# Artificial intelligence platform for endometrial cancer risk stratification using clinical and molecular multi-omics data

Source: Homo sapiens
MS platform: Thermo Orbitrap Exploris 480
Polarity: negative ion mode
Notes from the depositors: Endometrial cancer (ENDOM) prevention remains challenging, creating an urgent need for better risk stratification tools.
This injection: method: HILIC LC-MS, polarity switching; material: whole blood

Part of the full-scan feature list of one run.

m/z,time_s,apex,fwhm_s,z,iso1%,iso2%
221.012,298,8.1e6,3,-,-,-
197.808,298,4.8e6,6,-,-,-
195.811,298,3.6e6,6,-,-,-
199.805,298,2.3e6,6,-,-,-
187.042,298,1.1e6,3,-,-,-
122.000,298,9.2e5,3,-,-,-
201.802,298,5.3e5,7,-,-,-
122.072,298,9.0e5,9,1,7,-
339.056,298,9.0e5,11,1,11,-
219.077,298,5.9e5,9,-,-,-
193.073,298,5.4e5,9,-,-,-
116.035,299,7.7e6,6,1,5,-
141.017,299,4.9e6,9,-,-,-
541.266,299,2.5e6,6,1,31,-
74.025,300,5.8e6,7,1,3,-
151.007,300,4.2e6,12,1,5,6
75.009,300,2.7e6,11,-,-,-
87.009,300,1.9e6,29,-,-,-
142.051,300,8.3e5,7,-,-,-
256.059,300,1.9e6,9,-,-,-
258.056,300,7.2e5,8,1,15,-
627.375,301,1.4e6,5,1,36,10
144.067,301,1.0e6,6,1,7,-
160.842,301,9.6e5,3,-,-,-
162.839,301,9.4e5,3,-,-,-
151.026,301,9.0e5,7,-,-,-
198.125,301,7.4e5,6,-,-,-
181.037,301,5.8e5,6,-,-,-
378.242,302,1.8e6,11,1,22,-
211.058,302,1.3e6,7,1,7,-
130.051,302,1.1e6,7,-,-,-
376.226,303,1.3e6,10,1,23,-
241.145,303,1.1e6,7,1,17,-
230.047,303,7.2e5,7,-,-,-
141.017,304,5.5e6,14,-,-,-
294.113,304,9.3e5,5,2,34,-
192.029,304,5.1e5,10,-,-,-
150.040,304,5.0e5,7,-,-,-
96.020,304,3.0e6,19,-,-,-
589.232,304,1.2e6,5,1,29,-
610.359,304,8.9e5,5,1,42,11
173.093,304,8.2e5,6,1,8,-
156.053,304,6.6e5,13,-,-,-
75.009,305,2.6e6,14,1,3,-
103.040,305,2.4e6,7,-,-,-
154.062,306,4.8e6,7,1,7,-
137.036,306,9.0e5,5,-,-,-
156.991,306,6.9e5,54,-,-,-
211.001,307,6.7e5,7,-,-,-
229.145,308,1.9e6,9,1,13,-
195.811,309,7.9e6,3,-,-,-
199.805,309,5.1e6,3,-,-,-
162.839,309,3.4e6,3,-,-,-
160.842,309,3.3e6,3,-,-,-
199.072,309,1.3e6,7,-,-,-
164.836,309,1.3e6,3,-,-,-
201.802,309,1.1e6,3,-,-,-
187.007,309,7.7e5,3,-,-,-
271.155,309,7.6e5,3,-,-,-
215.104,309,6.7e5,5,-,-,-
126.905,309,6.6e5,32,-,-,-
201.088,309,6.5e5,5,-,-,-
172.991,309,6.4e5,3,-,-,-
193.816,309,5.2e5,3,-,-,-
381.076,310,6.9e5,6,1,17,-
592.074,310,6.6e5,8,-,-,-
253.108,310,3.3e6,4,1,16,-
855.849,311,4.7e6,4,1,23,32
882.868,311,2.5e6,4,1,22,-
221.012,311,1.4e6,2,-,-,-
613.359,311,9.6e5,5,1,35,-
282.005,311,9.3e5,5,-,-,-
227.129,311,8.6e5,5,1,13,9
260.023,312,4.6e6,7,-,-,-
1002.912,312,3.1e6,3,1,26,6
103.040,312,2.3e6,28,-,-,-
301.119,312,2.1e6,5,1,21,-
293.069,312,6.0e5,5,-,-,-
203.104,312,5.8e5,7,-,-,-
79.957,312,2.6e6,3,-,-,-
279.060,312,1.6e6,3,-,-,-
329.029,312,1.1e6,3,-,-,-
395.100,312,9.8e5,7,1,18,-
244.130,312,8.8e5,5,-,-,-
948.915,312,7.7e5,3,-,-,-
333.057,312,7.6e5,3,-,-,-
225.113,312,5.4e5,8,-,-,-
87.009,313,4.5e6,3,-,-,-
227.961,313,3.0e6,5,-,-,-
71.014,313,2.3e6,3,-,-,-
275.032,313,1.8e6,5,-,-,-
267.146,313,1.6e6,5,-,-,-
284.114,313,1.3e6,6,1,21,-
580.971,313,1.1e6,2,-,-,-
539.250,313,1.1e6,4,-,-,-
262.123,313,9.5e5,3,2,31,-
126.011,313,8.4e5,3,-,-,-
727.967,313,7.2e5,3,-,-,-
510.231,313,6.9e5,3,-,-,-
194.046,313,6.1e5,6,-,-,-
269.140,313,5.5e5,4,-,-,-
210.038,313,4.9e5,6,-,-,-
146.046,314,5.2e6,3,-,-,-
525.253,314,2.1e6,3,1,33,-
527.214,314,1.7e6,5,1,34,-
124.001,314,1.3e6,3,-,-,-
273.000,314,1.0e6,11,-,-,-
497.221,314,8.7e5,4,-,-,-
82.030,314,7.6e5,9,-,-,-
417.213,314,6.7e5,5,-,-,-
513.270,314,5.3e5,4,-,-,-
347.163,314,4.8e5,17,-,-,-
173.057,314,7.4e6,6,1,5,-
113.024,314,6.3e6,5,-,-,-
169.051,314,5.2e6,6,1,11,-
85.029,314,2.9e6,4,-,-,-
101.024,314,2.3e6,4,-,-,-
330.084,314,2.1e6,8,1,15,-
286.978,314,1.9e6,11,-,-,-
439.049,314,1.2e6,9,-,-,-
125.061,314,9.0e5,6,-,-,-
279.982,314,7.8e5,11,-,-,-
307.047,314,7.4e5,8,-,-,-
376.200,314,6.7e5,5,2,66,-
165.092,314,6.3e5,7,-,-,-
240.018,314,6.1e5,11,-,-,-
753.407,314,5.8e5,5,1,66,-
123.998,314,5.3e5,7,-,-,-
183.103,315,2.1e6,5,1,10,-
181.000,315,1.1e6,13,-,-,-
101.072,315,1.0e6,5,-,-,-
227.092,315,6.9e5,6,-,-,-
84.046,315,5.2e5,6,-,-,-
146.046,316,5.8e6,3,1,7,-
87.009,316,5.6e6,3,1,5,-
177.040,316,3.0e6,13,-,-,-
124.012,316,2.7e6,9,-,-,-
196.062,316,7.3e5,15,-,-,-
624.066,316,6.8e5,6,-,-,-
181.029,316,5.6e5,6,-,-,-
193.018,316,5.0e5,10,-,-,-
302.037,316,4.8e5,5,-,-,-
403.285,316,6.6e6,4,1,29,5
447.275,316,6.1e6,5,1,27,-
261.029,316,5.0e6,6,1,8,5
326.124,316,2.9e6,6,1,15,-
282.135,316,1.7e6,6,1,18,-
217.083,316,1.7e6,5,-,-,-
206.082,316,1.3e6,6,-,-,-
874.095,316,7.6e5,5,1,39,-
186.092,316,6.7e5,5,-,-,-
451.140,316,6.4e5,7,1,36,-
415.125,316,5.2e5,7,-,-,-
125.011,317,8.7e6,10,-,-,-
132.030,317,7.4e6,2,-,-,-
249.022,317,4.4e6,7,-,-,-
129.056,317,4.3e6,4,1,9,-
125.007,317,3.0e6,10,-,-,-
286.060,317,2.3e6,10,1,13,-
526.213,317,2.1e6,4,2,44,-
499.051,317,1.3e6,6,-,-,-
136.007,317,1.2e6,5,-,-,-
369.096,317,1.2e6,4,-,-,-
81.953,317,1.1e6,11,-,-,-
291.196,317,8.9e5,4,-,-,-
134.028,317,8.1e5,9,-,-,-
583.256,317,7.5e5,4,-,-,-
749.080,317,7.5e5,5,-,-,-
490.150,317,7.2e5,5,-,-,-
521.033,317,6.9e5,7,-,-,-
365.135,317,6.7e5,5,-,-,-
443.156,317,5.3e5,4,-,-,-
771.062,317,4.8e5,7,-,-,-
217.072,318,5.9e6,5,1,10,-
245.024,318,3.9e6,5,1,10,-
415.197,318,2.2e6,5,1,21,-
195.139,318,2.1e6,5,-,-,-
166.018,318,1.7e6,11,-,-,-
304.071,318,1.3e6,11,-,-,-
125.004,318,1.1e6,9,-,-,-
239.129,318,8.5e5,5,-,-,-
155.071,318,7.4e5,6,-,-,-
106.981,318,6.9e5,10,-,-,-
392.692,318,5.9e5,4,-,-,-
102.020,318,3.9e6,4,-,-,-
201.034,318,2.0e6,5,-,-,-
243.089,318,1.2e6,5,-,-,-
206.049,318,1.2e6,4,-,-,-
141.013,318,9.0e5,5,-,-,-
357.280,318,7.5e5,4,-,-,-
293.141,318,6.4e5,5,-,-,-
283.626,318,6.0e5,4,-,-,-
185.057,319,6.9e6,5,1,9,-
606.328,319,6.8e6,4,1,27,-
302.661,319,6.2e6,5,2,34,-
75.009,319,3.5e6,3,-,-,-
192.034,319,2.1e6,5,-,-,-
381.076,319,2.0e6,5,1,16,-
229.083,319,1.8e6,5,-,-,-
818.991,319,1.4e6,6,1,25,-
